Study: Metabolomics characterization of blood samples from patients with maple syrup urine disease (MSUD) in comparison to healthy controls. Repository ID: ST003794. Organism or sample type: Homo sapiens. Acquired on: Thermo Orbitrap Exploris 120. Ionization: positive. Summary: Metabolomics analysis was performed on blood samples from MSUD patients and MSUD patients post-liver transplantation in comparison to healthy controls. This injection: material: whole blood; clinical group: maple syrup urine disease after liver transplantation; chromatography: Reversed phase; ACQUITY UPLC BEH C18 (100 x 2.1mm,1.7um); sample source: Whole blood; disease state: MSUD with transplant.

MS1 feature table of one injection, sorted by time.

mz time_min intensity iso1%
185.9833 3.65 3.5e5 -
143.9810 3.65 3.5e5 -
163.9650 3.65 3.2e5 -
128.0194 3.65 3.0e5 -
101.0104 3.65 2.9e5 -
78.9990 3.65 2.9e5 -
187.9813 3.65 2.7e5 -
275.9124 3.65 2.5e5 -
239.9667 3.65 2.1e5 -
120.5258 3.65 2.0e5 -
169.0458 3.65 1.9e5 -
74.0322 3.65 1.8e5 -
354.9321 3.65 1.8e5 -
98.9614 3.65 1.7e5 -
184.0015 3.65 1.4e6 -
181.9882 3.65 1.1e6 -
205.0171 3.65 9.3e5 -
110.5418 3.65 9.1e5 -
104.0306 3.65 8.3e5 -
99.0139 3.65 8.0e5 -
398.7617 3.65 6.0e5 51
108.5178 3.65 5.5e5 -
185.9970 3.65 5.3e5 -
131.9744 3.65 5.3e5 -
857.1702 3.65 5.1e5 121
133.0330 3.65 4.8e5 -
83.0376 3.65 4.7e5 -
90.0084 3.65 4.5e5 -
113.5185 3.65 4.3e5 -
112.5169 3.65 4.3e5 -
181.0145 3.65 4.3e5 -
284.9108 3.65 3.9e5 -
659.5939 3.65 3.7e5 -
314.9434 3.65 3.4e5 -
101.0119 3.65 3.3e5 -
211.0106 3.65 3.2e5 -
312.9431 3.65 3.1e5 -
92.5224 3.65 3.0e5 -
152.9950 3.65 2.9e5 -
77.9988 3.65 2.9e5 -
